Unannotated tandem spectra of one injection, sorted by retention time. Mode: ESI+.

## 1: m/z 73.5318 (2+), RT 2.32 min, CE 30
m/z;Abundance
50.5158;4
55.0180;5
56.0495;8
59.5211;5
62.0238;37
62.5242;4
71.0291;100
71.5297;10
80.0344;5
82.5369;6

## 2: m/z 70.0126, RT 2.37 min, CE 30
m/z;Abundance
40.4940;4
41.0386;16
42.0338;36
49.4993;23
56.9648;79
58.5045;72
61.0073;5
67.5099;100
70.0126;41

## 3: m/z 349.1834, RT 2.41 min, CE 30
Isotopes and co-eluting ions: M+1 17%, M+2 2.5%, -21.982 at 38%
m/z;Abundance
349.1830;100
349.2730;1
349.2957;1

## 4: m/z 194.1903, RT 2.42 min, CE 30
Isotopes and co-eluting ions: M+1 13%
m/z;Abundance
153.9790;1
194.1903;100

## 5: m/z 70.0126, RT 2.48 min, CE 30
m/z;Abundance
41.0386;23
42.0339;38
43.0543;4
49.4993;21
56.9648;83
58.5046;89
61.0072;4
67.5099;100
70.0126;40

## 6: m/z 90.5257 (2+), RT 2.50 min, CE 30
m/z;Abundance
42.0339;24
44.0495;80
56.9648;16
70.0126;36
77.9987;70
78.9989;20
79.0178;45
87.0039;82
88.0041;100
113.9636;27

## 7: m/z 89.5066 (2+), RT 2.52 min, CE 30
m/z;Abundance
42.0339;16
44.0495;40
72.0808;50
77.9987;85
87.0040;100
87.5055;6
88.0042;12
89.5068;9
113.9637;28
131.9742;9

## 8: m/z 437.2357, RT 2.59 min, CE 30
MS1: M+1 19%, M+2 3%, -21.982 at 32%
m/z;Abundance
437.0784;1
437.1096;1
437.2356;100
437.3613;1
437.3930;1

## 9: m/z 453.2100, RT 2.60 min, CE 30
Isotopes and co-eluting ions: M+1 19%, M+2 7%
m/z;Abundance
50.3574;5
453.2097;100

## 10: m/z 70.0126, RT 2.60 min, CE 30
m/z;Abundance
41.0386;45
42.0339;42
43.0543;5
49.4994;27
56.9648;84
58.5046;75
61.0074;5
67.5099;100
70.0126;39

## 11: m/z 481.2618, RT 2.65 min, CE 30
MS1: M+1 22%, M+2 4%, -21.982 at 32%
m/z;Abundance
137.0598;1
481.2616;100

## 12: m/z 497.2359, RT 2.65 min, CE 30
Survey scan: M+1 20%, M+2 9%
m/z;Abundance
70.0651;1
146.0603;1
156.0768;1
213.1233;2
313.1167;1
497.2357;100

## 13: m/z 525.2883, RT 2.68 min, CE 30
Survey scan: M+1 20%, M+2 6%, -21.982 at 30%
m/z;Abundance
97.0282;1
525.2879;100

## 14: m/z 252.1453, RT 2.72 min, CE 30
m/z;Abundance
120.0807;73
121.0839;3
146.0600;12
152.0566;54
166.0861;4
188.0707;33
206.0811;100
207.0847;7
230.0696;5
252.1454;20

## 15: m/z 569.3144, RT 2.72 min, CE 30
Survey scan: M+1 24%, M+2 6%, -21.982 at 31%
m/z;Abundance
569.2156;3
569.3138;100
569.4955;1
569.5499;1

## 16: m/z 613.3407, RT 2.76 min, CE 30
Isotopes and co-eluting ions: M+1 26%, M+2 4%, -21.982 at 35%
m/z;Abundance
612.2122;1
613.2457;3
613.3407;100
613.5500;1
613.6042;1

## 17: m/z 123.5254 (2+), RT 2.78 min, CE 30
m/z;Abundance
79.0542;37
81.0698;37
82.0137;37
89.0147;45
95.0855;22
98.0199;100
100.0242;44
112.0174;66
121.0228;78
177.0222;50

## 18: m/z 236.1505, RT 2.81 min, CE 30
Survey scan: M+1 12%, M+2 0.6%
m/z;Abundance
136.0617;72
236.1504;100

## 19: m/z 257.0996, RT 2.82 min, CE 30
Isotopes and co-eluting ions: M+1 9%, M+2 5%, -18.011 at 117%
m/z;Abundance
70.0650;1
72.0808;1
86.0963;2
95.0855;1
105.0338;1
110.0598;1
116.0707;1
131.0489;1
239.1762;1
257.0995;100

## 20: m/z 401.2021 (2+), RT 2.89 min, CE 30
m/z;Abundance
84.0807;73
116.0707;31
130.0653;26
159.0918;32
213.1235;100
249.1482;21
304.1329;23
339.2034;29
403.2010;57
589.2803;49

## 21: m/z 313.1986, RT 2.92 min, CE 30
m/z;Abundance
120.0810;2
126.9999;2
137.0596;2
151.0754;4
181.0737;8
189.0912;2
227.0792;4
269.0897;40
270.0927;4
313.1988;100

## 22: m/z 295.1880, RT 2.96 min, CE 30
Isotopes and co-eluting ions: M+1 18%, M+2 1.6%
m/z;Abundance
59.0492;1
121.0648;2
150.0914;2
152.0566;2
196.0947;1
225.1450;1
277.1389;1
277.1788;1
295.1880;100

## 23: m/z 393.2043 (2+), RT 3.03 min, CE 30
m/z;Abundance
116.0707;20
130.0652;17
132.0842;100
136.0619;25
159.0922;18
213.1235;53
273.1488;20
288.1378;39
387.2066;55
573.2855;35

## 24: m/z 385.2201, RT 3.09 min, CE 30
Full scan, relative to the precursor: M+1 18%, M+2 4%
m/z;Abundance
201.0546;2
243.1491;1
339.2139;1
367.2139;1
385.2203;100

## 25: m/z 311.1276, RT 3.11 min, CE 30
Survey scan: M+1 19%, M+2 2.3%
m/z;Abundance
145.0649;12
147.0442;44
151.0754;90
173.0598;57
265.1219;35
279.1013;13
280.1095;35
293.1173;28
296.1043;11
311.1304;100

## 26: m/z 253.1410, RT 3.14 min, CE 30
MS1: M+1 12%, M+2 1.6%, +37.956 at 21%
m/z;Abundance
81.0700;1
95.0857;1
109.1012;1
110.0712;2
205.1196;1
206.0812;1
223.1167;1
235.0863;1
235.1288;2
253.1410;100

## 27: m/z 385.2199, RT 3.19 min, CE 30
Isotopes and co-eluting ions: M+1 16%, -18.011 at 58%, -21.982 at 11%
m/z;Abundance
70.0652;1
112.0758;1
201.0546;1
304.2006;1
367.2096;2
385.2193;100

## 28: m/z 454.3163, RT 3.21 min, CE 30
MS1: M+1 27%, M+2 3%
m/z;Abundance
144.1020;100
145.1055;4
454.3172;19

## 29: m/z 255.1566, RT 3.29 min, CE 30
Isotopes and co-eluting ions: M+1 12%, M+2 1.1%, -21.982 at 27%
m/z;Abundance
81.0701;1
95.0856;1
97.0647;1
229.0608;1
255.1568;100

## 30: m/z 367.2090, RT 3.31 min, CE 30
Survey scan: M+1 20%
m/z;Abundance
349.1984;3
367.2092;100

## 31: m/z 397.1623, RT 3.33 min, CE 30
m/z;Abundance
127.0006;7
210.1855;9
249.1462;38
268.1905;12
293.1362;100
294.1407;7
311.1460;18
335.1466;7
353.1569;43
379.2459;11

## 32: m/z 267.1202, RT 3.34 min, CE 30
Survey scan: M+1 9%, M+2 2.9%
m/z;Abundance
69.0700;1
72.0809;1
81.0699;1
95.0853;1
119.0858;1
205.1196;1
249.1089;1
249.1496;1
249.1848;1
267.1207;100

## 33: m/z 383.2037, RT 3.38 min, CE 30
m/z;Abundance
82.0652;5
84.0808;7
223.0943;3
244.1331;3
337.1595;6
337.2483;3
338.2268;3
365.1984;6
365.2656;3
383.2004;100

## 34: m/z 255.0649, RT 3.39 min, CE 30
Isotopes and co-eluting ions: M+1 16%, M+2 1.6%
m/z;Abundance
254.9954;1
255.0651;100
255.1559;8

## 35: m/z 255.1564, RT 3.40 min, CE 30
m/z;Abundance
254.9948;1
255.0090;1
255.0651;100
255.1207;1
255.1556;6

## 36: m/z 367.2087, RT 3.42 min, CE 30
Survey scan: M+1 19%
m/z;Abundance
349.1986;1
367.2089;100

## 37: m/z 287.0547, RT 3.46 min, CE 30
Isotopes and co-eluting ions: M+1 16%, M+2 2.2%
m/z;Abundance
153.0550;1
287.0547;100

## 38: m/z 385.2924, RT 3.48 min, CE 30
m/z;Abundance
70.0654;1
84.0808;1
95.0856;1
112.0756;1
147.1169;1
165.1272;1
361.9840;1
367.2136;1
368.2067;1
385.2912;100

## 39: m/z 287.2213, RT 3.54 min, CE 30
m/z;Abundance
81.0699;100
95.0853;85
109.1009;77
119.0855;50
121.1012;55
133.1007;59
147.1172;53
153.0547;73
163.0390;75
269.0816;58

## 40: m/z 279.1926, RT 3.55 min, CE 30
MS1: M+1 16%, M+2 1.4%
m/z;Abundance
69.0698;1
95.0855;1
279.1927;100

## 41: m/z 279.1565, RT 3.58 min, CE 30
m/z;Abundance
81.0696;4
279.1570;100

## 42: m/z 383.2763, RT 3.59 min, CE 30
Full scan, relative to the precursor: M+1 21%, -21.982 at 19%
m/z;Abundance
353.2674;1
383.2768;100

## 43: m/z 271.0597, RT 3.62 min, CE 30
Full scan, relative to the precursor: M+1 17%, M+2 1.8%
m/z;Abundance
270.9824;1
271.0598;100
271.1214;1
271.1363;1

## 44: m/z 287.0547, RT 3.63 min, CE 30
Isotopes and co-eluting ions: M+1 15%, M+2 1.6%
m/z;Abundance
201.1640;1
287.0548;100

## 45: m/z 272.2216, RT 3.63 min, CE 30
m/z;Abundance
271.0601;20
271.9860;1
272.0633;100
272.1248;1
272.1400;1

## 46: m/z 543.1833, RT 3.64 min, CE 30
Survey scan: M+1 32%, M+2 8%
m/z;Abundance
86.0963;1
95.0853;1
291.1957;2
307.1150;1
543.1825;100

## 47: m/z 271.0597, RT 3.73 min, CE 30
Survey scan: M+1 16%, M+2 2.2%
m/z;Abundance
270.0843;5
270.9827;1
271.0599;100
271.1377;1
271.2425;1

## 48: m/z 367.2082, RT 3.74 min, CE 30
m/z;Abundance
81.0699;2
88.0757;1
112.9365;1
156.0747;1
216.7670;1
269.1071;1
290.2091;1
331.1594;2
349.2021;3
367.2057;100

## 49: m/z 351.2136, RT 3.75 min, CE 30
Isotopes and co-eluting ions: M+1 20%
m/z;Abundance
333.2036;1
351.2140;100

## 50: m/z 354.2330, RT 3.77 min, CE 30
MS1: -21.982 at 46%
m/z;Abundance
353.1139;1
353.2290;100
353.3208;1
353.3438;1
354.2327;62

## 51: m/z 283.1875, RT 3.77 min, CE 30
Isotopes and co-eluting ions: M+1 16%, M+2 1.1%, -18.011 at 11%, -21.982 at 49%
m/z;Abundance
69.0697;1
81.0697;1
83.0856;1
95.0856;1
97.1013;1
105.0336;1
109.1010;1
120.0803;1
135.1167;1
283.1877;100

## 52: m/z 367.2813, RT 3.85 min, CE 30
m/z;Abundance
321.1648;1
367.2816;100

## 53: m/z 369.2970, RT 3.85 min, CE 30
m/z;Abundance
69.0697;1
81.0699;1
95.0857;1
121.1010;1
123.1163;1
149.1322;1
175.1485;1
231.2118;1
272.1854;1
369.2971;100

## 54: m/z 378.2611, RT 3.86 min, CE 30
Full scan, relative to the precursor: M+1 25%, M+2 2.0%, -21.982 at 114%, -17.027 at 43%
m/z;Abundance
290.2089;1
378.2617;100

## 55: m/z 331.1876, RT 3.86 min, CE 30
m/z;Abundance
270.0524;13
286.0461;3
287.0539;3
313.1781;5
315.0498;40
316.0568;25
317.0609;3
331.1869;100

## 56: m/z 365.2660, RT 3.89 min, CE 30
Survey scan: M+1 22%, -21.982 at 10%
m/z;Abundance
86.0963;2
132.1016;1
195.0989;1
221.1153;1
275.1992;1
290.1482;1
303.1943;1
335.2562;2
347.1773;1
365.2692;100

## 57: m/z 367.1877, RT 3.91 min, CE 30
m/z;Abundance
86.0964;100
132.1020;67
337.2725;50

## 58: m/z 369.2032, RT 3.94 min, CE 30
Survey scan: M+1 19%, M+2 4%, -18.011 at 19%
m/z;Abundance
72.0806;90
81.0696;91
86.0963;74
95.0852;83
107.0850;61
109.1008;71
121.1007;56
281.1344;100
323.2178;67
351.2112;78

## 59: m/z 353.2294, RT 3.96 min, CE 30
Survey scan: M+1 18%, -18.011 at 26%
m/z;Abundance
335.2166;1
353.2294;100

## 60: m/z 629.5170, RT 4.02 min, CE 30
m/z;Abundance
69.9349;100
70.0465;25
316.2844;30
317.2865;13
457.1606;23
458.1688;12
489.1888;69
490.1927;24

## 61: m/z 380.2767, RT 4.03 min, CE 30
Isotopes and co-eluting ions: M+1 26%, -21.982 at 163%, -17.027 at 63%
m/z;Abundance
81.0700;1
86.0964;1
95.0855;1
121.1010;1
133.1016;1
149.1323;1
161.1328;1
250.1788;2
363.2507;1
380.2816;100

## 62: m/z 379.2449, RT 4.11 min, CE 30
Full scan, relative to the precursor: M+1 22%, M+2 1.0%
m/z;Abundance
120.0809;1
309.1668;1
379.2454;100

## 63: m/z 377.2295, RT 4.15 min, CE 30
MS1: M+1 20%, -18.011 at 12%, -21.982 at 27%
m/z;Abundance
81.0699;1
84.0806;1
95.0859;1
120.0804;2
248.1651;1
253.1412;1
314.2107;1
332.2227;1
359.2177;1
377.2300;100

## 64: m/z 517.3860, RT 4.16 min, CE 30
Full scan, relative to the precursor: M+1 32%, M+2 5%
m/z;Abundance
88.0392;1
141.0522;2
517.3864;100

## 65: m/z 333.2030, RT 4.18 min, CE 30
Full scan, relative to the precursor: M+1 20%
m/z;Abundance
315.1933;1
333.2036;100

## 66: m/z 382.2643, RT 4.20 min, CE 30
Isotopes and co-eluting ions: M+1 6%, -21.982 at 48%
m/z;Abundance
59.0492;3
81.0700;1
382.2642;100

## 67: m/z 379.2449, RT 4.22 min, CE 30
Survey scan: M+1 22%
m/z;Abundance
361.2346;1
379.2454;100

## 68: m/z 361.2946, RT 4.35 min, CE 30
m/z;Abundance
67.0541;53
81.0699;95
93.0700;46
95.0855;100
109.1011;45
119.0855;45
279.2313;82
300.2904;62
315.1935;40
343.2267;51

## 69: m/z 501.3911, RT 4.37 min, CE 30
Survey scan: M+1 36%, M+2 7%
m/z;Abundance
137.0459;1
347.2571;1
483.2960;1
501.3915;100

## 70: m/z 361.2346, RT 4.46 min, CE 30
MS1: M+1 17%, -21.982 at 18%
m/z;Abundance
275.1621;1
361.2347;100

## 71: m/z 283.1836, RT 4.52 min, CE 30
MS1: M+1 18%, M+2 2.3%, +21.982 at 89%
m/z;Abundance
57.0699;31
153.0484;100
154.0521;5

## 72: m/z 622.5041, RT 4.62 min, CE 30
m/z;Abundance
74.0600;23
328.2842;18
499.2123;22
517.2233;34
529.2227;22
545.2184;90
563.2286;78
573.2129;34
577.2431;21
605.2393;100

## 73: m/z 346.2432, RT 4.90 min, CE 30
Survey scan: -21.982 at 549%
m/z;Abundance
71.0856;2
95.0856;2
105.0699;1
119.0855;2
133.1009;1
135.0799;1
147.1169;1
177.1280;2
284.2950;3
346.2397;100

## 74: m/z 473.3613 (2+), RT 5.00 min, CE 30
m/z;Abundance
119.0856;27
121.1012;22
133.1013;25
135.1169;30
161.1326;74
179.1432;24
259.2058;35
277.2163;60
455.3528;43
473.3644;100

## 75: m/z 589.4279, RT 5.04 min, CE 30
m/z;Abundance
67.0542;1
81.0698;1
93.0696;1
95.0854;2
109.1011;1
307.2639;1
485.2022;1
529.2222;1
530.2314;1
589.4282;100

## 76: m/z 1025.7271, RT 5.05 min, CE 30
m/z;Abundance
113.9733;5
114.0848;2
593.2767;1
1025.7332;100

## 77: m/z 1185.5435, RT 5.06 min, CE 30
m/z;Abundance
533.2530;13
593.2735;100
594.2749;19

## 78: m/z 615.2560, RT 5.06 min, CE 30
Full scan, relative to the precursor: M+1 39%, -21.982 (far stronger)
m/z;Abundance
510.2029;4
539.2415;100
540.2446;20
615.2575;3

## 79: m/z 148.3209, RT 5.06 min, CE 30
m/z;Abundance
125.5383;97
129.3746;86
137.3096;100

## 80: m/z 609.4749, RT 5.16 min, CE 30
m/z;Abundance
309.2787;34
310.2824;17
461.2279;9
462.2331;11
463.2390;8
547.2705;7
548.2736;46
549.2767;100
550.2792;10
577.2701;5

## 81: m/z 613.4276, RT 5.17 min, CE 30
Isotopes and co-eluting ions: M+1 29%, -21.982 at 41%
m/z;Abundance
331.1717;1
613.4279;100

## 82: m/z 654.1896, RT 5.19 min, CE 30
m/z;Abundance
494.1533;21
503.2452;12
549.2866;21
550.2902;13
566.2886;30
567.2922;18
594.1696;100
595.1731;20
635.2872;29
636.2909;20

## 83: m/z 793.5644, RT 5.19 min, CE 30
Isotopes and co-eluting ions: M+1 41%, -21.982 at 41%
m/z;Abundance
792.6011;1
793.1757;1
793.5639;100
793.8683;1
793.9486;1

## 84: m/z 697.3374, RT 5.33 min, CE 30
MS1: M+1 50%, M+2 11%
m/z;Abundance
311.2943;21
460.2225;8
461.2290;16
462.2350;15
534.2578;22
535.2609;8
594.2778;21
595.2812;12
638.3202;100
639.3235;72

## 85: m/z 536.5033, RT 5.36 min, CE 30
m/z;Abundance
262.2528;36
435.2531;21
436.2565;38
448.2205;26
462.2362;8
507.2276;21
508.2793;100
509.2812;14
518.4910;14

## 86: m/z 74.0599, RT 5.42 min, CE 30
m/z;Abundance
46.0652;10
56.0496;16
74.0601;100

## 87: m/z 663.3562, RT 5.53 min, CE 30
m/z;Abundance
327.0777;4
383.1407;16
439.2032;45
440.2069;4
495.2655;100
496.2691;15
551.3283;62
552.3314;12
607.3906;52
608.3943;11

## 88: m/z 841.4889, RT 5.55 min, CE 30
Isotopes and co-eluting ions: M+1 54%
m/z;Abundance
535.2697;4
593.2757;6
735.4633;27
736.4664;8
763.4579;23
764.4620;8
791.4532;6
823.4794;100
824.4822;34
841.4873;36

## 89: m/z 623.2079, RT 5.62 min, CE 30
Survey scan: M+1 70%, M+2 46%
m/z;Abundance
493.1075;4
494.1528;73
495.1557;13
496.1676;2
522.1470;9
562.2894;4
595.1770;3
596.2209;6
608.1838;3
623.2071;100

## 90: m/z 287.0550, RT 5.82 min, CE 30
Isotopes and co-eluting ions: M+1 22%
m/z;Abundance
81.0701;1
95.0863;1
144.1022;1
287.0550;100

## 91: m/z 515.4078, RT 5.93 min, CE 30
m/z;Abundance
104.9924;60
186.9955;70
237.1463;21
259.1671;12
268.9988;64
270.0020;5
475.3253;5
515.4080;100

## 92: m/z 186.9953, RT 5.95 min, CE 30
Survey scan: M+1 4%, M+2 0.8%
m/z;Abundance
104.9923;100

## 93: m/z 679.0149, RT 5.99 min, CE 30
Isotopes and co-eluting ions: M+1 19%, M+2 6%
m/z;Abundance
104.9923;34
186.9954;64
268.9984;100
270.0025;4
351.0019;7
433.0048;23

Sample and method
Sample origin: Medicago sativa (alfalfa silage)
Acquired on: Thermo Orbitrap Exploris 120
Material: alfalfa silage
Treatment: no inoculation (water spray control)
Method: positive mode
Sample: sample source: CK Silage; factor: No inoculation; chromatography: Reversed phase; Phenomenex Kinetex HILIC (50 x 2.1 mm, 2.6 μm)
Data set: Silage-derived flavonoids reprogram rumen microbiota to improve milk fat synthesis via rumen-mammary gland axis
